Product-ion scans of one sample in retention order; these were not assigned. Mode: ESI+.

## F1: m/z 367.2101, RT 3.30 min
mass | height %
:-: | :-:
367.207 | 20
365.187 | 19
365.135 | 100
347.191 | 4
339.221 | 6
335.187 | 5
323.106 | 7
318.959 | 5
310.174 | 5
309.159 | 13
307.148 | 6
294.158 | 6
281.208 | 6
252.125 | 5
243.105 | 5
234.079 | 5
222.130 | 5
212.081 | 6
207.136 | 5
163.107 | 5
136.088 | 5
108.050 | 8

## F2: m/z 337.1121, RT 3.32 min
mass | height %
:-: | :-:
335.185 | 100
335.117 | 24
322.231 | 21
318.072 | 22
312.138 | 20
311.194 | 19
295.128 | 19
291.168 | 28
281.172 | 21
268.081 | 30
259.154 | 20
252.125 | 18
245.018 | 18
244.076 | 19
237.789 | 19
222.073 | 20
203.015 | 18
176.073 | 35
162.091 | 25
141.022 | 18
137.129 | 21
130.063 | 19

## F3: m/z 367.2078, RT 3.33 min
mass | height %
:-: | :-:
367.208 | 7
365.138 | 100
362.216 | 6
325.074 | 9
309.159 | 6
308.150 | 7
305.263 | 7
301.143 | 6
291.158 | 6
283.145 | 8
281.048 | 6
273.986 | 8
267.163 | 7
251.123 | 17
243.099 | 9
223.094 | 10
207.096 | 6
193.027 | 6
182.078 | 6
179.062 | 7
173.065 | 8
105.035 | 15

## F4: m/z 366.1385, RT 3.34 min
mass | height %
:-: | :-:
366.137 | 100
364.210 | 33
364.184 | 18
359.252 | 28
339.236 | 19
339.122 | 21
329.174 | 18
322.916 | 20
301.143 | 20
293.102 | 18
271.143 | 18
243.100 | 20
235.082 | 18
233.191 | 21
233.063 | 18
228.112 | 20
221.153 | 18
201.164 | 18
165.092 | 18
133.083 | 20
125.097 | 17
116.053 | 19

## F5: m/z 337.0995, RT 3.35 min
mass | height %
:-: | :-:
337.104 | 100
335.180 | 11
319.147 | 6
312.089 | 7
289.078 | 7
277.158 | 8
273.210 | 9
272.990 | 8
259.170 | 6
254.867 | 7
223.100 | 7
222.079 | 8
216.134 | 7
194.974 | 9
185.055 | 8
181.039 | 7
176.074 | 8
130.065 | 7

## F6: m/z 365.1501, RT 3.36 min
mass | height %
:-: | :-:
363.228 | 100
363.186 | 45
363.091 | 64
342.191 | 64
331.212 | 58
320.174 | 61
311.190 | 67
309.163 | 64
300.195 | 64
297.122 | 67
254.080 | 67
243.100 | 55
153.024 | 73
144.955 | 64
117.096 | 58
105.035 | 67

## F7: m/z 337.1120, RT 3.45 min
mass | height %
:-: | :-:
335.188 | 90
317.118 | 48
299.675 | 52
283.035 | 62
268.065 | 52
254.046 | 50
247.080 | 42
223.103 | 48
204.961 | 48
176.076 | 54
165.074 | 46
163.143 | 42
149.021 | 44
145.125 | 52
145.048 | 48
137.062 | 50
130.065 | 100
127.040 | 56
125.066 | 44
123.075 | 62
123.042 | 44
120.072 | 46

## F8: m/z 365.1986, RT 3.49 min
mass | height %
:-: | :-:
363.213 | 100
363.175 | 69
345.698 | 50
325.117 | 56
299.244 | 46
275.096 | 44
243.158 | 48
240.946 | 44
223.109 | 54
206.772 | 48
198.034 | 50
195.099 | 48
177.130 | 46
177.093 | 54
170.090 | 46
164.081 | 48
145.120 | 46
143.036 | 44
132.020 | 58
109.067 | 44
105.068 | 52
95.048 | 44

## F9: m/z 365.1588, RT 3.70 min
mass | height %
:-: | :-:
355.077 | 82
347.304 | 86
338.098 | 93
309.201 | 86
307.156 | 93
286.061 | 71
281.118 | 71
259.132 | 96
253.190 | 75
249.154 | 100
249.116 | 75
229.074 | 68
221.008 | 68
195.096 | 75
187.095 | 93
176.131 | 75
167.071 | 71
160.122 | 75
133.101 | 86
124.054 | 79
115.969 | 79
105.069 | 75

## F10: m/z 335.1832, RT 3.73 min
mass | height %
:-: | :-:
335.186 | 100
314.073 | 22
313.204 | 18
308.125 | 20
307.114 | 22
303.158 | 18
300.112 | 18
299.145 | 18
290.138 | 18
289.129 | 20
236.118 | 18
230.041 | 18
223.068 | 19
215.018 | 21
210.994 | 24
193.132 | 22
177.965 | 18
153.990 | 18
149.061 | 68
137.064 | 20
130.071 | 21
97.071 | 19

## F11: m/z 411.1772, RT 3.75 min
mass | height %
:-: | :-:
409.256 | 11
409.202 | 18
409.133 | 6
371.233 | 6
371.168 | 9
351.165 | 6
335.209 | 6
328.061 | 8
326.058 | 8
317.200 | 6
281.125 | 6
263.165 | 7
251.116 | 6
250.990 | 6
243.189 | 8
243.158 | 6
218.082 | 12
217.084 | 100
213.125 | 7
151.041 | 6
137.095 | 7
109.106 | 7

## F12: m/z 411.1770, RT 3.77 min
mass | height %
:-: | :-:
411.182 | 8
409.220 | 21
394.272 | 10
393.234 | 9
367.183 | 8
365.182 | 9
364.252 | 10
297.236 | 9
295.186 | 8
267.199 | 9
241.112 | 8
240.125 | 8
233.224 | 9
218.090 | 35
217.083 | 100
216.003 | 8
211.026 | 8
196.100 | 8
186.916 | 9
149.094 | 8
127.152 | 8
105.035 | 8

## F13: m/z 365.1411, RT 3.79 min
mass | height %
:-: | :-:
365.136 | 100
363.250 | 5
363.210 | 11
363.149 | 4
361.196 | 6
313.102 | 6
280.132 | 6
275.205 | 6
267.157 | 5
260.071 | 7
243.102 | 5
241.116 | 5
237.143 | 6
223.038 | 7
217.083 | 7
187.032 | 6
146.108 | 5
137.057 | 6
109.061 | 6
101.916 | 7

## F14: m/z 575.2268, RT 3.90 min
mass | height %
:-: | :-:
533.320 | 11
466.913 | 13
461.259 | 8
430.100 | 8
385.212 | 8
358.081 | 19
343.206 | 8
340.070 | 18
338.112 | 14
337.194 | 7
337.106 | 100
310.689 | 8
302.680 | 7
262.117 | 12
261.108 | 31
229.128 | 8
197.009 | 8
178.999 | 7
175.006 | 8
166.043 | 8
163.117 | 7
160.992 | 7

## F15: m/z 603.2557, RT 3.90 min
mass | height %
:-: | :-:
599.395 | 7
585.307 | 7
561.539 | 7
561.358 | 7
427.078 | 7
409.058 | 7
367.145 | 7
367.065 | 7
366.136 | 27
365.135 | 100
353.075 | 10
346.711 | 7
333.245 | 7
303.178 | 7
301.087 | 6
261.106 | 20
216.029 | 7
203.103 | 7
179.000 | 7
160.989 | 7
131.081 | 6
117.004 | 7

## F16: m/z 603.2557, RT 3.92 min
mass | height %
:-: | :-:
459.715 | 7
432.251 | 7
389.082 | 7
368.152 | 7
367.126 | 12
366.141 | 21
365.136 | 100
363.216 | 7
349.161 | 7
323.088 | 7
310.041 | 6
306.129 | 7
261.109 | 21
233.076 | 11
209.069 | 6
165.079 | 6
160.986 | 7
152.064 | 6
151.075 | 13
125.059 | 7
117.004 | 7
105.032 | 8

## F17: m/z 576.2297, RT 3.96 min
mass | height %
:-: | :-:
476.314 | 10
458.253 | 8
435.162 | 9
359.075 | 9
358.083 | 11
341.074 | 9
340.067 | 31
339.109 | 13
338.107 | 44
337.102 | 100
311.124 | 9
303.130 | 9
267.150 | 8
262.116 | 9
261.110 | 73
254.185 | 10
235.004 | 9
197.013 | 12
194.949 | 10
178.994 | 15
119.052 | 10
112.991 | 9

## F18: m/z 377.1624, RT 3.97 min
mass | height %
:-: | :-:
334.046 | 9
331.212 | 5
319.040 | 6
299.196 | 5
296.074 | 7
295.088 | 17
277.079 | 8
265.036 | 6
263.116 | 5
259.101 | 14
258.100 | 100
243.291 | 5
209.068 | 8
206.090 | 6
200.065 | 7
189.091 | 5
189.047 | 5
160.992 | 8
159.115 | 5
141.093 | 5
133.018 | 5
105.032 | 16

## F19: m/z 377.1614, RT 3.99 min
mass | height %
:-: | :-:
337.101 | 4
296.086 | 5
295.086 | 12
277.074 | 7
264.085 | 4
260.138 | 4
260.097 | 3
259.101 | 13
258.100 | 100
250.099 | 3
215.023 | 4
211.133 | 4
197.083 | 6
197.008 | 5
189.044 | 3
182.989 | 3
179.007 | 6
173.050 | 3
163.079 | 6
160.993 | 5
106.034 | 3
105.034 | 6

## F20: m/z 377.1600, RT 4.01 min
mass | height %
:-: | :-:
375.217 | 7
355.197 | 6
295.087 | 16
282.146 | 7
279.108 | 7
277.079 | 8
259.104 | 6
258.100 | 100
257.097 | 7
253.995 | 6
251.028 | 7
236.081 | 7
233.042 | 6
219.103 | 6
197.005 | 5
179.004 | 10
173.052 | 7
163.079 | 10
160.987 | 6
139.071 | 7
129.096 | 8
111.082 | 6

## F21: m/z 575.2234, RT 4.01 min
mass | height %
:-: | :-:
555.379 | 9
529.013 | 9
515.206 | 9
502.303 | 9
387.223 | 8
365.125 | 9
358.083 | 20
353.120 | 9
340.068 | 20
338.197 | 10
338.109 | 20
337.104 | 100
265.139 | 9
261.108 | 77
235.135 | 9
212.070 | 8
205.004 | 10
159.117 | 9
159.082 | 10
115.102 | 9
115.087 | 9
107.087 | 8

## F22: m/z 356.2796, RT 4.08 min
mass | height %
:-: | :-:
356.281 | 100
354.233 | 10
340.060 | 8
293.198 | 6
279.753 | 7
278.089 | 6
258.091 | 6
249.100 | 7
227.113 | 7
226.029 | 7
223.136 | 6
221.162 | 7
203.146 | 6
193.055 | 6
190.118 | 6
163.118 | 6
151.076 | 6
143.001 | 6
140.150 | 7
123.117 | 8
122.056 | 7
105.033 | 11

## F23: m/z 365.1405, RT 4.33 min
mass | height %
:-: | :-:
363.203 | 89
363.165 | 100
326.212 | 54
305.180 | 57
276.864 | 65
262.153 | 62
262.111 | 76
261.149 | 54
239.793 | 59
225.044 | 65
213.131 | 54
205.097 | 59
199.066 | 65
195.102 | 62
194.062 | 57
193.085 | 54
186.104 | 54
185.107 | 62
166.092 | 68
153.017 | 65
143.079 | 59
107.082 | 68

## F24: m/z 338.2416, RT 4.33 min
mass | height %
:-: | :-:
336.247 | 100
319.172 | 33
313.214 | 44
311.117 | 51
303.181 | 53
301.181 | 42
296.201 | 44
293.133 | 49
293.044 | 60
279.163 | 53
275.129 | 44
264.130 | 44
239.965 | 44
229.077 | 44
226.116 | 62
221.017 | 51
181.031 | 53
167.034 | 47
156.071 | 51
130.065 | 42
110.078 | 51
105.039 | 58

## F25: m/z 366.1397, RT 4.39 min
mass | height %
:-: | :-:
366.139 | 100
364.293 | 13
364.219 | 15
363.203 | 12
325.195 | 18
323.074 | 14
320.203 | 16
317.228 | 18
316.375 | 13
285.098 | 13
273.189 | 11
249.066 | 13
243.096 | 21
223.091 | 15
198.015 | 14
182.070 | 13
167.034 | 13
149.058 | 15
145.024 | 16
95.091 | 23

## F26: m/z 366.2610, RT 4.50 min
mass | height %
:-: | :-:
366.259 | 100
363.031 | 23
353.113 | 39
348.255 | 45
344.213 | 22
331.186 | 20
325.057 | 23
299.269 | 21
243.068 | 24
230.198 | 24
229.194 | 23
210.045 | 21
205.240 | 23
187.073 | 21
179.072 | 21
178.079 | 27
162.129 | 20
135.114 | 22
134.066 | 33
122.091 | 21
121.069 | 26
99.046 | 24

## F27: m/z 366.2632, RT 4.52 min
mass | height %
:-: | :-:
366.266 | 100
359.250 | 39
352.426 | 57
349.271 | 45
348.243 | 57
346.231 | 47
339.233 | 39
331.242 | 39
331.057 | 45
329.196 | 41
326.216 | 43
323.185 | 39
321.086 | 41
315.192 | 39
267.164 | 37
247.934 | 43
247.027 | 43
210.104 | 41
167.075 | 41
154.976 | 41
138.102 | 43
107.085 | 51

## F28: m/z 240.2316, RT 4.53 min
mass | height %
:-: | :-:
240.231 | 100
225.142 | 4
223.088 | 4
220.096 | 4
217.141 | 5
210.071 | 5
183.169 | 4
176.955 | 4
175.109 | 5
164.078 | 6
163.077 | 19
155.070 | 4
134.896 | 5
114.967 | 4
109.104 | 4
105.067 | 4
105.034 | 11
95.091 | 4

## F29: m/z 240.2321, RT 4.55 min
mass | height %
:-: | :-:
240.232 | 100
229.113 | 3
207.133 | 4
199.088 | 5
183.177 | 3
164.074 | 4
163.077 | 19
150.143 | 3
141.050 | 4
139.121 | 3
119.054 | 3
117.079 | 3
108.056 | 3
106.038 | 4
105.032 | 13
99.083 | 4
91.051 | 4

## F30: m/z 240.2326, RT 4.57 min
mass | height %
:-: | :-:
240.233 | 100
228.950 | 2
225.106 | 2
224.168 | 2
219.795 | 2
218.121 | 2
203.180 | 2
200.136 | 2
183.168 | 2
164.079 | 2
163.115 | 2
163.076 | 14
162.973 | 1
159.122 | 1
137.838 | 1
133.097 | 2
110.072 | 2
109.102 | 2
107.047 | 2
106.035 | 2
105.034 | 6
95.085 | 2

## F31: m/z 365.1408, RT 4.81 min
mass | height %
:-: | :-:
363.209 | 74
349.204 | 46
329.207 | 41
318.150 | 43
312.778 | 43
281.168 | 50
269.143 | 43
267.024 | 46
236.075 | 43
215.124 | 46
209.132 | 43
209.109 | 100
195.071 | 43
167.106 | 52
156.070 | 50
155.057 | 46
151.072 | 46
147.081 | 48
145.096 | 50
119.087 | 54
117.036 | 52
116.997 | 41

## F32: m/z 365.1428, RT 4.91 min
mass | height %
:-: | :-:
363.220 | 58
363.180 | 100
348.253 | 58
339.067 | 70
335.208 | 61
319.196 | 58
297.832 | 73
285.277 | 73
268.159 | 67
239.134 | 67
213.090 | 58
205.060 | 58
203.100 | 61
175.114 | 64
160.991 | 58
151.021 | 61

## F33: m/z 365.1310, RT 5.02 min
mass | height %
:-: | :-:
365.135 | 100
363.292 | 5
363.254 | 5
363.176 | 5
349.254 | 7
348.252 | 18
333.151 | 5
319.146 | 4
313.154 | 4
304.228 | 4
285.026 | 6
254.940 | 6
222.833 | 5
205.188 | 5
201.014 | 5
199.152 | 4
189.868 | 6
178.092 | 5
158.085 | 5
147.112 | 5

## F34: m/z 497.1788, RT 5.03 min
mass | height %
:-: | :-:
497.178 | 100
494.374 | 8
477.308 | 6
451.155 | 5
408.124 | 5
391.659 | 5
381.106 | 5
367.347 | 5
363.307 | 5
359.259 | 5
323.219 | 5
306.142 | 5
301.208 | 6
261.112 | 13
258.112 | 5
229.031 | 7
220.931 | 6
213.050 | 5
185.112 | 5
173.133 | 5
158.075 | 6
131.074 | 5

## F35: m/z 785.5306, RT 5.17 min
mass | height %
:-: | :-:
732.773 | 10
576.265 | 10
520.173 | 11
462.084 | 9
437.198 | 22
415.209 | 11
399.696 | 11
383.213 | 10
373.322 | 12
372.332 | 34
371.326 | 73
370.297 | 10
367.233 | 9
324.132 | 10
271.173 | 10
269.266 | 31
268.264 | 100
234.986 | 12
220.164 | 10
216.020 | 9
212.203 | 9
200.150 | 10

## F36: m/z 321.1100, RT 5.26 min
mass | height %
:-: | :-:
321.109 | 100
301.225 | 6
296.067 | 6
295.093 | 6
269.238 | 5
246.224 | 5
243.068 | 5
239.103 | 5
228.127 | 6
213.087 | 6
175.108 | 5
136.118 | 6
133.071 | 5
132.075 | 5
91.055 | 5

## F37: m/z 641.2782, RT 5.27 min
mass | height %
:-: | :-:
641.276 | 100
602.144 | 11
591.825 | 10
495.728 | 11
447.228 | 9
417.196 | 10
354.227 | 10
337.108 | 10
325.236 | 9
316.248 | 13
313.200 | 14
301.239 | 9
282.276 | 9
273.302 | 10
265.171 | 10
252.267 | 9
247.036 | 10
243.139 | 9
157.107 | 10
130.070 | 9
129.072 | 11
119.080 | 11

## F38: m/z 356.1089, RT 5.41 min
mass | height %
:-: | :-:
353.112 | 7
343.166 | 9
340.328 | 7
340.273 | 7
337.104 | 7
322.323 | 8
314.061 | 7
311.197 | 7
287.161 | 8
273.160 | 7
269.143 | 7
249.185 | 8
244.151 | 7
217.141 | 9
216.166 | 7
201.152 | 7
193.118 | 8
178.995 | 8
176.102 | 10
149.059 | 100
145.022 | 13
105.036 | 37

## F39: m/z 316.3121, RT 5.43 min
mass | height %
:-: | :-:
296.293 | 3
193.168 | 2
151.062 | 3
150.063 | 13
149.060 | 100
106.036 | 3
105.034 | 26

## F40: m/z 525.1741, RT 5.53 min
mass | height %
:-: | :-:
525.172 | 100
523.288 | 9
505.282 | 8
496.122 | 9
491.374 | 9
489.344 | 17
433.939 | 8
396.775 | 8
393.277 | 8
377.230 | 10
295.199 | 9
293.085 | 9
277.214 | 10
275.119 | 8
238.225 | 8
222.139 | 8
211.158 | 8
193.112 | 9
186.136 | 8
178.092 | 9
133.087 | 9
116.070 | 8

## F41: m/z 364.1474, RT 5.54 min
mass | height %
:-: | :-:
359.134 | 52
347.200 | 48
341.122 | 56
324.119 | 74
323.118 | 62
313.161 | 44
306.121 | 50
305.096 | 42
262.326 | 48
259.130 | 56
248.062 | 48
243.161 | 40
224.078 | 50
209.129 | 46
180.958 | 50
178.098 | 60
177.090 | 100
164.076 | 46
158.964 | 52
135.081 | 44
106.070 | 48
105.039 | 48

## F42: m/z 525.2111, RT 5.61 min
mass | height %
:-: | :-:
525.208 | 100
523.320 | 9
467.059 | 6
452.178 | 6
434.233 | 6
399.060 | 5
397.231 | 6
347.222 | 6
331.147 | 6
323.359 | 6
275.169 | 7
255.105 | 5
228.145 | 6
227.164 | 7
210.122 | 5
209.158 | 5
205.157 | 6
193.115 | 6
155.067 | 5
147.122 | 7
137.094 | 5
91.055 | 7

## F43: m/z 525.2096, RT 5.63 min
mass | height %
:-: | :-:
525.209 | 100
522.156 | 4
510.302 | 4
507.317 | 4
499.001 | 4
473.304 | 5
460.273 | 4
411.202 | 4
396.213 | 4
395.169 | 5
394.197 | 4
386.223 | 4
366.684 | 4
189.031 | 5
165.076 | 4
158.070 | 4
157.084 | 4
143.072 | 4
133.087 | 4
131.085 | 5
123.013 | 4
115.055 | 5

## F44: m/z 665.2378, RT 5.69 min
mass | height %
:-: | :-:
557.743 | 8
520.767 | 9
482.317 | 8
443.246 | 7
437.222 | 7
415.285 | 9
367.141 | 8
365.145 | 12
356.284 | 9
352.121 | 32
351.120 | 100
338.104 | 13
337.195 | 8
337.102 | 69
335.150 | 8
251.996 | 8
249.110 | 8
235.126 | 8
223.977 | 7
206.101 | 9
167.078 | 7
163.105 | 7

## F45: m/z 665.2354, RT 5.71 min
mass | height %
:-: | :-:
635.023 | 8
544.301 | 8
530.587 | 7
506.187 | 7
487.203 | 8
428.328 | 7
406.122 | 7
353.119 | 10
353.077 | 10
352.121 | 40
351.120 | 100
351.042 | 7
338.106 | 29
337.104 | 87
333.205 | 7
329.210 | 8
329.145 | 8
307.166 | 7
265.142 | 7
225.118 | 7
217.082 | 7
105.039 | 7

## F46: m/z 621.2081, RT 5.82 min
mass | height %
:-: | :-:
617.869 | 7
585.370 | 6
550.773 | 6
545.786 | 6
521.294 | 7
451.067 | 6
441.327 | 6
424.202 | 7
379.698 | 6
354.100 | 6
351.962 | 7
339.166 | 6
339.103 | 11
338.110 | 14
337.106 | 100
325.175 | 7
322.123 | 6
309.180 | 6
300.019 | 7
295.223 | 7
131.078 | 6
107.091 | 6

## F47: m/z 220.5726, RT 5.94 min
mass | height %
:-: | :-:
219.028 | 8
218.070 | 20
215.023 | 8
212.099 | 11
211.061 | 10
210.066 | 10
209.065 | 100
200.061 | 18
198.019 | 8
197.013 | 17
191.053 | 10
181.004 | 8
180.002 | 10
179.006 | 8
178.118 | 10
160.990 | 22
133.970 | 8
117.008 | 8
108.087 | 9
106.037 | 17
105.034 | 88

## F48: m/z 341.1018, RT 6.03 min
mass | height %
:-: | :-:
339.108 | 12
324.222 | 5
316.867 | 5
301.146 | 6
296.300 | 6
281.242 | 5
280.266 | 5
276.209 | 5
264.249 | 6
263.248 | 5
254.102 | 7
253.257 | 7
232.997 | 7
211.057 | 6
209.069 | 6
195.077 | 5
183.062 | 6
164.080 | 16
163.075 | 100
149.060 | 5
106.039 | 12
105.033 | 45

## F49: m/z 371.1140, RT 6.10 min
mass | height %
:-: | :-:
371.113 | 96
369.114 | 6
358.054 | 6
357.046 | 6
355.271 | 6
341.385 | 5
310.097 | 10
297.043 | 10
295.054 | 7
293.034 | 9
253.014 | 8
238.007 | 10
235.006 | 9
194.975 | 9
167.005 | 6
164.995 | 6
164.080 | 12
163.076 | 100
128.977 | 11
126.981 | 5
106.036 | 12
105.034 | 90

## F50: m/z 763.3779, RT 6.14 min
mass | height %
:-: | :-:
761.317 | 14
587.821 | 9
444.243 | 9
439.090 | 8
438.082 | 8
437.089 | 16
435.087 | 18
423.228 | 8
422.230 | 11
421.232 | 100
421.090 | 9
417.080 | 11
374.985 | 9
365.141 | 13
362.125 | 8
357.080 | 8
321.137 | 10
221.054 | 15
163.075 | 10
142.086 | 9
105.034 | 19
99.077 | 8

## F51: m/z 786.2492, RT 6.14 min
mass | height %
:-: | :-:
786.237 | 16
617.641 | 9
488.191 | 9
464.157 | 10
464.102 | 10
463.109 | 24
462.107 | 61
447.064 | 10
446.100 | 16
445.096 | 36
444.095 | 100
432.155 | 9
344.148 | 13
343.152 | 11
322.057 | 11
283.060 | 9
275.195 | 13
215.024 | 10
209.006 | 9
163.073 | 23
146.019 | 10
105.033 | 35

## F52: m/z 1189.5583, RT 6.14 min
mass | height %
:-: | :-:
1189.564 | 100
866.420 | 15
865.425 | 11
847.405 | 11
799.124 | 8
499.086 | 11
498.082 | 30
497.075 | 92
483.064 | 8
480.069 | 18
479.068 | 95
417.112 | 14
399.108 | 13
376.047 | 16
375.042 | 49
365.130 | 13
357.030 | 37
276.979 | 9
235.007 | 10
214.870 | 9
163.075 | 20
95.048 | 8

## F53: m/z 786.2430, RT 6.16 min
mass | height %
:-: | :-:
786.241 | 12
615.256 | 8
598.314 | 8
553.286 | 9
503.134 | 8
482.273 | 8
463.107 | 15
462.106 | 50
446.102 | 12
445.098 | 11
444.096 | 100
399.115 | 9
392.296 | 8
365.135 | 18
361.218 | 8
259.170 | 8
197.014 | 12
163.072 | 24
160.987 | 10
157.102 | 7
141.996 | 7
105.032 | 15

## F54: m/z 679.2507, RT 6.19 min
mass | height %
:-: | :-:
676.284 | 5
602.407 | 5
598.411 | 5
416.968 | 5
399.177 | 7
393.161 | 8
367.139 | 9
366.138 | 30
365.135 | 100
339.188 | 11
339.109 | 5
338.104 | 8
337.211 | 5
337.104 | 39
319.196 | 7
307.211 | 5
306.208 | 5
287.185 | 5
281.171 | 5
270.176 | 5
215.760 | 6
142.977 | 5

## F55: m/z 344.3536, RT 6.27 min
mass | height %
:-: | :-:
344.353 | 18
342.328 | 6
338.716 | 4
327.342 | 7
326.342 | 30
302.143 | 10
301.139 | 25
300.260 | 4
288.686 | 5
285.207 | 4
262.104 | 4
257.110 | 4
230.122 | 4
164.078 | 35
163.075 | 100
142.955 | 4
135.120 | 5
129.135 | 5
125.131 | 5
106.039 | 8
105.035 | 36
104.126 | 5

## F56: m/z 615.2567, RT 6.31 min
mass | height %
:-: | :-:
596.405 | 9
595.327 | 8
577.399 | 8
574.200 | 8
511.722 | 8
441.281 | 8
429.316 | 8
368.224 | 8
339.273 | 8
338.107 | 25
337.247 | 9
337.106 | 100
336.717 | 9
335.195 | 9
335.119 | 13
319.226 | 38
317.203 | 8
301.140 | 25
242.036 | 8
227.198 | 16
177.117 | 8
133.088 | 10

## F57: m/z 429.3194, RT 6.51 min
mass | height %
:-: | :-:
429.318 | 100
427.327 | 2
427.285 | 3
427.156 | 2
412.368 | 2
393.354 | 3
387.198 | 4
384.362 | 2
369.304 | 5
355.230 | 2
326.330 | 2
322.723 | 2
322.227 | 2
314.732 | 2
267.266 | 3
240.199 | 2
233.217 | 3
231.093 | 2
215.203 | 4
197.190 | 4
131.106 | 2
124.078 | 2

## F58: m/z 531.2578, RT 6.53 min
mass | height %
:-: | :-:
531.258 | 100
529.354 | 5
513.411 | 2
501.336 | 2
492.347 | 3
491.340 | 4
451.365 | 4
427.304 | 4
417.744 | 2
411.305 | 3
319.225 | 2
301.278 | 3
301.170 | 3
283.161 | 5
276.233 | 3
265.143 | 2
245.081 | 2
234.745 | 2
193.048 | 2
183.105 | 2
177.111 | 2
142.937 | 6

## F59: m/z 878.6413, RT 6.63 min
mass | height %
:-: | :-:
878.639 | 100
863.629 | 3
861.607 | 11
858.506 | 2
858.040 | 2
750.348 | 3
720.583 | 2
694.142 | 2
583.355 | 2
567.221 | 2
507.252 | 2
393.037 | 2
350.982 | 2
315.281 | 2
291.039 | 2
259.090 | 2
248.144 | 2
223.138 | 2
221.135 | 4
216.157 | 2
207.121 | 2
177.112 | 2

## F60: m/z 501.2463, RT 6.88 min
mass | height %
:-: | :-:
501.248 | 100
499.376 | 7
422.210 | 5
397.292 | 7
395.169 | 8
383.259 | 6
375.124 | 5
361.214 | 5
291.210 | 6
285.174 | 5
271.192 | 5
267.163 | 9
253.184 | 8
227.250 | 5
215.135 | 6
211.129 | 5
175.051 | 5
153.169 | 5
142.937 | 8
141.131 | 5
133.101 | 5
129.076 | 5

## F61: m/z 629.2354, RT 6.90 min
mass | height %
:-: | :-:
629.234 | 100
611.458 | 4
495.378 | 5
446.385 | 5
381.335 | 4
351.243 | 4
348.283 | 4
337.101 | 4
312.257 | 4
277.138 | 5
271.110 | 4
261.105 | 8
239.192 | 5
227.184 | 5
223.139 | 4
180.079 | 5
168.977 | 5
153.159 | 4
141.124 | 4
131.081 | 5
119.086 | 4
105.033 | 10

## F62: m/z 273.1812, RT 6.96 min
mass | height %
:-: | :-:
273.180 | 44
271.143 | 7
257.173 | 6
249.229 | 11
248.226 | 29
231.222 | 26
230.220 | 100
229.215 | 29
212.208 | 18
189.167 | 6
175.129 | 7
168.146 | 6
157.114 | 7
147.008 | 6
146.127 | 6
119.091 | 7
117.091 | 8
109.104 | 13
104.081 | 14
103.074 | 7
98.068 | 6
95.085 | 6

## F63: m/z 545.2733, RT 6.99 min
mass | height %
:-: | :-:
545.273 | 100
498.983 | 7
492.365 | 7
467.319 | 8
384.233 | 6
335.193 | 10
317.180 | 8
293.279 | 6
283.102 | 6
277.138 | 7
267.118 | 7
243.176 | 7
237.149 | 7
228.124 | 8
227.132 | 6
219.132 | 6
216.064 | 7
191.172 | 7
171.134 | 6
143.115 | 6
134.089 | 6
107.008 | 6

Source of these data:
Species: Homo sapiens
Acquired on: maXis
Sample: material: skin swab
Study: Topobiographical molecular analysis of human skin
